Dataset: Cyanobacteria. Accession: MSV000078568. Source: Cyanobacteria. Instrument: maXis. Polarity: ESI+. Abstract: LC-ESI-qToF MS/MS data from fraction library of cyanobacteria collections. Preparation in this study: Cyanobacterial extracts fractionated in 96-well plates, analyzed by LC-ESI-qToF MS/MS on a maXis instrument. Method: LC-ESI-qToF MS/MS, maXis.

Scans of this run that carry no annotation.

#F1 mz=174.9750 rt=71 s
High, over 50%: m/z 106.9983,136.9989
Mid, 15 to 50%: m/z 97.9928,116.0027,146.0049,156.9612
Low, up to 15%: m/z 114.9842,119.9957,120.9547,125.0113,131.9994,147.0030,150.0031,174.9745

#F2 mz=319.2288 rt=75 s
High, over 50%: m/z 162.9723
Mid, 15 to 50%: m/z 180.9808,240.9860
Low, up to 15%: m/z 81.0910,116.9677,134.9767,164.9753,166.9279,181.9883,189.1624,198.9930,203.9976,241.9916,242.9848

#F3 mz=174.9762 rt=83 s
High, over 50%: m/z 106.9980,116.0029,136.9985,146.0052
Mid, 15 to 50%: m/z 97.9918,117.0001,125.0081,137.9996,156.9598
Low, up to 15%: m/z 98.9882,138.9478,138.9626,138.9937,147.0026

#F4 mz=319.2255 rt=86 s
High, over 50%: m/z 162.9713,240.9853
Mid, 15 to 50%: m/z 180.9830
Low, up to 15%: m/z 149.9646,164.9662,178.9638,179.9557,182.9804,220.9342,221.1088,230.9230,240.0304,241.9833,242.9776

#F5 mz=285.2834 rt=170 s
High, over 50%: m/z 163.1485,207.0993,221.0417,229.0726,251.1231,265.2106,267.1222,283.1124,283.1483
Mid, 15 to 50%: m/z 169.0448,205.0602,209.0745,240.9853,245.0475

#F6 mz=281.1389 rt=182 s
High, over 50%: m/z 111.0820,205.1273,279.1192
Mid, 15 to 50%: m/z 152.0608,160.0315,192.0999,197.0780,198.0992,204.0685,212.0988,215.1183,225.9325,242.0825,252.1127

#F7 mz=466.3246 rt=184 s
High, over 50%: m/z 412.2834,430.2929
Mid, 15 to 50%: m/z 209.1323,337.2496,413.2847,431.2956,448.3058
Low, up to 15%: m/z 171.1144,227.1408,319.2404,338.2553,414.2857,432.2981,449.3067

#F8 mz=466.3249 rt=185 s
High, over 50%: m/z 412.2827,430.2934
Mid, 15 to 50%: m/z 337.2497,413.2843,431.2962
Low, up to 15%: m/z 199.1432,209.1318,211.1442,227.1438,227.1757,319.2390,338.2542,414.2894,448.3023

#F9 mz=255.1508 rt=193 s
High, over 50%: m/z 214.1185
Mid, 15 to 50%: m/z 215.1230
Low, up to 15%: m/z 101.9470,118.0498,134.9557,178.9407,190.1023,207.0363,216.9291,232.1270,236.9445,239.1463,244.1245,253.0744

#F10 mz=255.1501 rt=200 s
High, over 50%: m/z 214.1184
Mid, 15 to 50%: m/z 215.1217
Low, up to 15%: m/z 111.0434,144.0048,180.0788,181.1006,181.1649,193.0917,195.1688,197.9762,229.1089,232.1335,240.1295,247.1225

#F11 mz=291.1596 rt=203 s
High, over 50%: m/z 214.1180
Mid, 15 to 50%: m/z 215.1222
Low, up to 15%: m/z 100.9968,151.0686,192.1371,212.9899,217.1142,223.1085,229.1635,232.1343,235.1071,242.1169,261.0976,275.1102

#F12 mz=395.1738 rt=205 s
High, over 50%: m/z 145.9773,163.0727,192.9341,197.9314,214.1158,214.9813,215.1214,255.9547,266.1843,300.1892,319.2245,342.9904,377.1228,393.2939

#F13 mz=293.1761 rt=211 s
High, over 50%: m/z 214.1175
Mid, 15 to 50%: m/z 291.1894
Low, up to 15%: m/z 120.0478,125.0583,150.1015,175.1110,192.1361,201.1282,204.1428,215.1258,230.9386,233.1428,245.1522,291.1660

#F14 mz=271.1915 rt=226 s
High, over 50%: m/z 119.0816,125.9525,137.0915,140.1096,156.1378,158.9633,176.9568,178.0494,192.1305,208.1062,214.9142,251.1406,255.1752,269.1493

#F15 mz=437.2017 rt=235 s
High, over 50%: m/z 122.0713,177.1023,205.0820,214.1210,235.1709,245.1082,290.8924,326.6747,340.1612,368.2161,368.8121,389.3806,420.2329,435.2286

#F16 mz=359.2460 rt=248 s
High, over 50%: m/z 101.9491,157.1041,161.0959,197.0278,245.1115,259.1584,271.9236,279.0991,285.1838,299.1003,304.9217,313.2046,315.1973,357.2030

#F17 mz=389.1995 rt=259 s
High, over 50%: m/z 389.1945
Low, up to 15%: m/z 135.0483,149.0198,215.1243,285.1737,311.2029,313.1814,330.9083,333.1315,336.8619,345.2079,371.8766,373.2366,387.2432

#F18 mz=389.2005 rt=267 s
High, over 50%: m/z 140.0670,149.0180,178.0598,214.1648,248.8932,265.1621,300.1717,309.1835,313.1334,314.0039,315.1972,318.9138,321.3900,352.7644

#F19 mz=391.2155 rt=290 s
High, over 50%: m/z 149.0200,152.0730,153.0883,167.0356,263.1852,296.8666,316.8492,327.1062,344.9941,347.2196,367.8905,371.2161,381.2225,389.2671

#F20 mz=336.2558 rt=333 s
High, over 50%: m/z 165.1097,194.1124,220.1320,318.2372,334.2192
Mid, 15 to 50%: m/z 166.0838,166.1152,180.0983,215.0950,234.1404,276.9004,319.2469,325.8767,334.2457

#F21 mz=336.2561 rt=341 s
High, over 50%: m/z 206.1132
Mid, 15 to 50%: m/z 207.1155
Low, up to 15%: m/z 318.2385,319.2399

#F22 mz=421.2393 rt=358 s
High, over 50%: m/z 385.2321,386.2327
Mid, 15 to 50%: m/z 186.1031,225.1183,282.9059,310.9885,318.0552,319.1246,321.1507,322.1413,331.2159,401.1646,401.9423,416.8465

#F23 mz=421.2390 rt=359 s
High, over 50%: m/z 229.9378,294.1396,295.0893,385.2296,419.1883
Mid, 15 to 50%: m/z 93.0636,114.1041,203.0999,290.0745,296.2119,325.0969,367.1736,387.2464,397.2867

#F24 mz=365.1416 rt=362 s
High, over 50%: m/z 121.0597,149.0156,165.0941,185.0187,199.1028,233.0331,234.1495,253.1030,278.0460,286.3108,328.2327,344.0784,347.2571,363.1312

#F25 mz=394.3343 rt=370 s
High, over 50%: m/z 117.0701,130.0733,173.0361,179.0785,197.0780,197.1144,201.9982,209.0977,253.0776,319.1673,349.1289,351.1905,365.4370,392.2648

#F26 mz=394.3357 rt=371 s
High, over 50%: m/z 135.0496,139.0184,171.0129,219.0066,235.1250,271.2018,275.1064,311.6663,319.2361,331.1470,333.2019,336.8835,366.8651,392.3148

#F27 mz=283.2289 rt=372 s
High, over 50%: m/z 140.1542,153.1674,155.0849,163.1486,169.1179,179.1744,183.1392,185.1541,222.0986,238.2208,242.0733,258.0988,263.2339,281.1825

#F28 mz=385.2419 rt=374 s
High, over 50%: m/z 106.0717,111.1115,145.1056,147.1145,151.0441,205.0936,299.1177,305.1305,314.2018,334.1533,344.2338,367.9033,383.1478,383.3131

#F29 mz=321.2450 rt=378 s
High, over 50%: m/z 153.0664,176.1553,193.0800,300.1442,301.2245,319.2215
Mid, 15 to 50%: m/z 129.0493,175.1397,187.1446,205.1334,228.1429,258.1149,300.1097,319.1846

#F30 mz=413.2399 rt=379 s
High, over 50%: m/z 157.9987,171.0070
Mid, 15 to 50%: m/z 142.9758,158.9974,189.9875,241.0866,242.0920,243.0953,257.0783,271.0961,274.0841,283.0931,311.1273,395.2191

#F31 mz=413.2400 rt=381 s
High, over 50%: m/z 157.9979,242.0936
Mid, 15 to 50%: m/z 171.0047,189.9899,213.0539,227.0709,241.0847,271.0991,274.0828,383.2237,395.2206,395.2968,411.2186
Low, up to 15%: m/z 365.2105

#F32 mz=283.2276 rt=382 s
High, over 50%: m/z 175.1473,179.1428,263.2363
Mid, 15 to 50%: m/z 50.9914,95.0839,97.1017,125.1298,149.1325,167.1421,171.1367,179.1770,189.1863,245.2240,264.2362

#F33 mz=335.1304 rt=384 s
High, over 50%: m/z 149.1032,156.9870,177.1214,205.0813,232.9269,235.1235,246.1972,258.2751,259.1682,301.2661,314.6641,317.2610,330.9374,333.2406

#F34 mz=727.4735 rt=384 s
High, over 50%: m/z 117.0659,185.0865,243.1337,285.0898,301.1340,389.2631,413.2264,414.2300,451.3258,504.7805,704.7803,712.6967,724.6757,725.5439

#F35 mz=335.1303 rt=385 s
High, over 50%: m/z 133.0824,173.1775,176.1156,193.0749,205.0792,205.1077,207.1012,236.9874,256.2985,258.2799,259.2897,275.1973,320.2263,333.1822

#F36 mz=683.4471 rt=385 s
High, over 50%: m/z 193.1192,283.0901,301.0586,319.2135,335.1296,350.1375,367.2084,381.1957,385.2441,405.2332,486.8095,492.8533,577.9602,597.3512

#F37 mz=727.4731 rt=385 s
High, over 50%: m/z 283.0933,413.2314
Mid, 15 to 50%: m/z 213.0593,217.0992,288.1627,297.2339,335.1360,335.9126,346.9901,362.9225,376.8983,412.2551,414.2446,453.2941

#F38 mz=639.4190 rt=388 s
High, over 50%: m/z 150.0916,156.0731,227.9537,240.9136,243.1252,262.1052,287.1402,301.1684,302.8955,335.1947,347.1684,362.2369,374.8458,513.3038

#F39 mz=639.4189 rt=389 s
High, over 50%: m/z 199.0936,226.9480,279.0858,321.2332,349.1663,360.1184,362.2253,364.2781,385.2325,391.1895,396.9423,513.7500,516.2659,553.3007

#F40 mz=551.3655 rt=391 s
High, over 50%: m/z 107.9640,156.0682,171.0575,186.0845,215.0836,262.9857,275.1268,287.1538,315.9119,370.0675,418.8857,425.2292,465.2413,519.6277

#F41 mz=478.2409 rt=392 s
High, over 50%: m/z 478.2350
Mid, 15 to 50%: m/z 239.0945
Low, up to 15%: m/z 126.9957,129.1332,200.0683,280.1247,306.1399,333.6626,408.4095,416.4980,441.2852,461.3673,463.3847,471.1509

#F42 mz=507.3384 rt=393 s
High, over 50%: m/z 177.1556,230.1046,239.0822,250.0758,257.1154,279.1129,317.2436,355.1880,419.1547,422.2177,463.3807,467.3507,470.2959,489.2860

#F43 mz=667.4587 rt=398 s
High, over 50%: m/z 211.0629,229.0743,335.1866,353.1979,371.2105
Mid, 15 to 50%: m/z 247.0837,354.2024,372.2098,383.1749,507.2949
Low, up to 15%: m/z 225.0766,230.0751,241.0715,376.2040

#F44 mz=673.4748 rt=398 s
High, over 50%: m/z 359.2158
Mid, 15 to 50%: m/z 360.2190
Low, up to 15%: m/z 103.9827,145.0218,187.0688,188.0757,217.0808,337.2334,341.2046,364.2792

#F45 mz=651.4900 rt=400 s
High, over 50%: m/z 337.2341
Mid, 15 to 50%: m/z 338.2365
Low, up to 15%: m/z 177.1225,178.1292,195.1344,319.2216,339.2387,649.4494

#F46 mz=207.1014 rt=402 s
High, over 50%: m/z 186.1035,195.1137
Mid, 15 to 50%: m/z 114.0320,123.1191,130.0461,132.0443,139.0068,165.0584,168.0961,174.1308,177.1026,197.0446,198.1161,199.0631

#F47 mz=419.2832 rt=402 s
High, over 50%: m/z 353.2010,385.2294
Mid, 15 to 50%: m/z 119.0859,250.2611,262.2210,268.1589,278.2120,287.2108,294.1332,319.2175,338.2327,359.2614,401.2485,403.1742

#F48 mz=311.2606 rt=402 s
High, over 50%: m/z 123.1137,140.9211,161.0981,163.1486,175.1468,215.0425,215.0921,220.9581,268.0611,295.0556,308.2883,309.2421
Mid, 15 to 50%: m/z 91.0509,309.1311

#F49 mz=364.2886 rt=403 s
High, over 50%: m/z 234.1451
Mid, 15 to 50%: m/z 235.1483
Low, up to 15%: m/z 164.1032,179.1257,346.2693

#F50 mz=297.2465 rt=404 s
High, over 50%: m/z 183.1356,251.2347
Mid, 15 to 50%: m/z 141.1240,155.1044,169.1562,252.2388,261.2157,279.2296
Low, up to 15%: m/z 95.0845,109.0987,149.0934,153.0901,184.1420,233.2236

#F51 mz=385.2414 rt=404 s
High, over 50%: m/z 383.2251
Mid, 15 to 50%: m/z 103.0533,157.1041,193.1247,199.0641,217.0758,223.1023,261.0908,263.1984,292.0478,309.2431,314.0992,367.3000,383.1586

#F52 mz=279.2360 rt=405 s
High, over 50%: m/z 245.2241,263.2356
Mid, 15 to 50%: m/z 111.1164,121.0997,147.1150,149.0214,149.1284,153.1247,163.1483,175.1438,179.1400,193.1554,261.2195,279.2321

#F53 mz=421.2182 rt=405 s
High, over 50%: m/z 385.2334,419.2740
Mid, 15 to 50%: m/z 183.1385,319.2202,320.2315,353.2020,379.2052,383.2193,385.1817,386.2383,419.2316
Low, up to 15%: m/z 229.0818,233.1121,279.0476

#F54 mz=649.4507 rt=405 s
High, over 50%: m/z 207.0972,337.2328
Mid, 15 to 50%: m/z 338.2371
Low, up to 15%: m/z 208.0993,229.0721,335.1852,339.2367,354.2007,649.4494

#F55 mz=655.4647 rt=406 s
High, over 50%: m/z 207.0964,337.2319,338.2350
Mid, 15 to 50%: m/z 208.1011,339.2437,341.2029
Low, up to 15%: m/z 209.0983,292.1363,336.1936,338.2990,359.2116,364.2609,388.1327,407.6650

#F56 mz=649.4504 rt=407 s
High, over 50%: m/z 337.2345
Mid, 15 to 50%: m/z 207.0984
Low, up to 15%: m/z 234.1425,235.1307,279.2295,311.2492,337.3195,338.2397,353.2000,371.2132,382.1223,507.3426,647.4304,649.4426

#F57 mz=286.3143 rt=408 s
High, over 50%: m/z 101.0569,107.0746,125.0941,140.0792,165.1661,202.1119,210.0520,211.0657,228.2095,232.2109,243.0823,261.0947,284.2930,284.3301

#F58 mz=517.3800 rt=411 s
High, over 50%: m/z 140.1757,143.0749,179.0335,217.9832,237.1840,261.1042,295.0903,297.2208,379.0854,420.1169,428.2870,439.8313,463.0380,470.2527

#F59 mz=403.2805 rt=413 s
High, over 50%: m/z 133.0872,133.9980,193.1942,196.0904,245.0463,261.2327,297.9761,306.1745,321.1372,356.0060,360.8141,362.1954,376.2442,384.3349

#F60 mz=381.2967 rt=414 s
High, over 50%: m/z 213.1003,255.1487,297.1955,339.2407,340.2435
Mid, 15 to 50%: m/z 133.0987,136.1098,170.1190,234.1498,235.0903,256.1523,270.3137,327.2330,379.2997

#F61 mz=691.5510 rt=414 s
High, over 50%: m/z 311.2557,403.2711
Mid, 15 to 50%: m/z 312.2580,404.2771
Low, up to 15%: m/z 217.0849,297.2257,320.9019,380.2837,401.2338,405.1617,505.2593,580.8260,599.5530,632.9010

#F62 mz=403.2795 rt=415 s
High, over 50%: m/z 130.9944,145.0193,171.0079,195.0354,203.1060,214.1154,226.9541,251.7465,285.2175,304.1611,318.6771,335.1982,343.8608,386.9731

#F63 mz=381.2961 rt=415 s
High, over 50%: m/z 213.1011,255.1470,339.2424
Mid, 15 to 50%: m/z 94.0604,136.1102,214.1004,256.1488,297.1967,340.2423
Low, up to 15%: m/z 298.1999,317.2430,335.1776,341.2472,365.2927

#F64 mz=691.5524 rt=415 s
High, over 50%: m/z 311.2541,403.2711
Mid, 15 to 50%: m/z 312.2579,404.2745
Low, up to 15%: m/z 310.0103,311.1960,313.2640,315.2292,324.1831,340.9916,355.2908,405.2411,444.2997,554.9440

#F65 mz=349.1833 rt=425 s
High, over 50%: m/z 333.2756
Mid, 15 to 50%: m/z 140.1401,151.1077,226.1764,228.2001,229.8960,233.1881,270.3111,282.9027,285.1434,301.2107,333.0007,347.1422,347.2494

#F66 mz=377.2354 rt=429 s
High, over 50%: m/z 171.0964,267.2292,311.2491,363.2955
Mid, 15 to 50%: m/z 143.0914,155.0899,173.1384,205.0565,205.0821,208.1376,234.1892,262.1742,299.1992,311.3293

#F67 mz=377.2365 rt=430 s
High, over 50%: m/z 311.2544,312.2608,375.2483
Mid, 15 to 50%: m/z 108.0405,165.1316,263.1244,267.1463,277.1442,292.9739,297.0490,337.1397,337.2457,347.6804,375.1815

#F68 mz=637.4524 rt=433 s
High, over 50%: m/z 311.2535
Mid, 15 to 50%: m/z 312.2589,349.1766
Low, up to 15%: m/z 204.0205,235.1370,298.2407,337.2130,343.2310,349.2382,362.9208,379.1201,410.8344,425.1989,547.0114

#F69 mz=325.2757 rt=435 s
High, over 50%: m/z 323.2513
Mid, 15 to 50%: m/z 161.8950,173.0910,185.0429,186.2198,210.0859,234.8961,261.8985,264.2713,265.1781,273.2673,282.2733,295.2195,323.1969

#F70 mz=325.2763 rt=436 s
High, over 50%: m/z 119.0859,182.1198,208.1147,250.1069,296.1542,305.2416,323.1961,323.2571
Mid, 15 to 50%: m/z 153.1206,169.0510,217.1873,273.2512,277.2501,289.2620

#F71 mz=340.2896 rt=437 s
High, over 50%: m/z 95.0851,134.0995,151.1152,162.9786,172.1291,234.1590,243.1308,255.1626,292.1231,298.2709,299.2694,304.1476,321.1444,337.2004

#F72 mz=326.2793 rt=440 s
High, over 50%: m/z 119.0837,151.1125,151.1443,186.2200,200.1609,218.1945,221.1475,223.0132,235.2045,254.0221,263.2792,267.2698,277.1274,303.8070

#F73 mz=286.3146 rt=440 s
High, over 50%: m/z 284.3351
Mid, 15 to 50%: m/z 127.1545,156.9767,158.9554,185.0482,207.0618,213.0242,221.1353,226.9206,229.9529,236.0749,264.1704,268.2953,284.2865

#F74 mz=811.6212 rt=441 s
High, over 50%: m/z 417.2957
Mid, 15 to 50%: m/z 418.2983
Low, up to 15%: m/z 419.3010

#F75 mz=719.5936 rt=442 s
High, over 50%: m/z 417.2960
Mid, 15 to 50%: m/z 325.2695,418.2995
Low, up to 15%: m/z 139.0772,226.9523,273.0769,292.1058,304.1541,311.2604,315.0949,327.2698,419.3018,550.7461

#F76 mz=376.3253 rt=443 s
High, over 50%: m/z 331.2601
Mid, 15 to 50%: m/z 107.9661,133.1086,135.1109,138.0979,145.1033,179.0894,224.1056,234.1437,303.2684,311.2684,323.1485,331.3143,332.2664

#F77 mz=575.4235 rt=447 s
High, over 50%: m/z 235.1282,264.1293,281.1912,300.1339,325.2913,337.2017,362.1003,369.3093,373.2173,404.2163,437.0592,445.1522,512.8120,573.9003

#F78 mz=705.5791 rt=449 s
High, over 50%: m/z 417.2963
Mid, 15 to 50%: m/z 418.2980
Low, up to 15%: m/z 249.1450,291.2156,311.2584,325.2665,355.1579,361.1691,379.2172,405.1901,417.2417,419.2991,431.2207,657.5219

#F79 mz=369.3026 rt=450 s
High, over 50%: m/z 139.0360,367.2805
Mid, 15 to 50%: m/z 97.0967,110.9816,149.0864,179.0735,201.1311,253.0908,289.2441,329.2491,331.1153,350.2612,350.8838,352.2868

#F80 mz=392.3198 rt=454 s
High, over 50%: m/z 221.1718
Mid, 15 to 50%: m/z 135.0482,192.1319,235.1494,250.1748,262.1732,263.1757,290.2077,325.2660,331.2619,347.3163,374.2995,375.3056,377.3023

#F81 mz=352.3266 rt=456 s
High, over 50%: m/z 142.1569,210.1825,224.1980,335.2917
Mid, 15 to 50%: m/z 107.0803,109.0980,173.1282,175.1460,177.1612,212.1980,226.1764,226.2130,228.1936,238.2164

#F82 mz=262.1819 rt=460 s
High, over 50%: m/z 50.0478,141.9817,149.0983,152.9458,180.9452,188.0935,196.0986,216.0624,219.2042,228.2242,241.1266,242.1570,247.1631,254.1396

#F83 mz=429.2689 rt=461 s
High, over 50%: m/z 173.0914,226.9506
Mid, 15 to 50%: m/z 159.1151,208.2240,262.2342,267.1400,271.1302,279.1892,336.3401,351.2824,372.3031,381.3073,411.3550,427.2310

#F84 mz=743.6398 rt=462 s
High, over 50%: m/z 374.3021
Mid, 15 to 50%: m/z 375.3053
Low, up to 15%: m/z 210.1845,262.1732,263.1747,335.3552,339.2959,347.1834,369.3005,376.3148,392.3134,393.3178,576.2828,701.1500

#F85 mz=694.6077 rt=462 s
High, over 50%: m/z 392.3137
Mid, 15 to 50%: m/z 262.1782,325.2683,393.3145
Low, up to 15%: m/z 176.1133,207.1598,229.0761,261.1697,263.1756,288.9205,326.2738,327.2763,374.2987,582.1989

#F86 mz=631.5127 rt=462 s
High, over 50%: m/z 262.1759,392.3137
Mid, 15 to 50%: m/z 263.1785,393.3162
Low, up to 15%: m/z 95.0501,220.9306,261.0430,263.1249,264.1878,374.2973,394.3176,402.1985,430.9106,564.4136

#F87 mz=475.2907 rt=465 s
High, over 50%: m/z 433.2698
Mid, 15 to 50%: m/z 434.2626,437.3029
Low, up to 15%: m/z 100.0548,145.0169,197.0056,242.9258,292.9024,363.2187,426.2007,431.2450,432.2748,433.8820,435.2769

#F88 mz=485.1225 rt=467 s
High, over 50%: m/z 157.0019,288.9189,301.2107,302.1441,311.0765,365.1443,381.2232,399.2098,443.1178,469.3331,482.3101,482.7867,483.2948,483.3694

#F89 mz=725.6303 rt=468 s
High, over 50%: m/z 374.3027
Low, up to 15%: m/z 135.1246,201.1223,222.1461,291.1574,309.2572,311.2585,325.2634,355.2774,375.3037,416.3349,457.3202,621.1284,638.2695

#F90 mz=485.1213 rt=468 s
High, over 50%: m/z 179.1026,206.0268,226.9481,227.1611,251.1753,256.0821,302.8817,370.8757,383.1573,423.3268,437.2468,442.2972,469.7906,483.3496

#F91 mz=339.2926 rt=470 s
High, over 50%: m/z 165.1480,337.2372,337.2700
Mid, 15 to 50%: m/z 202.9954,205.2162,251.0873,252.0877,273.1724,279.2390,287.1638,301.2178,302.9094,322.2794,337.3042
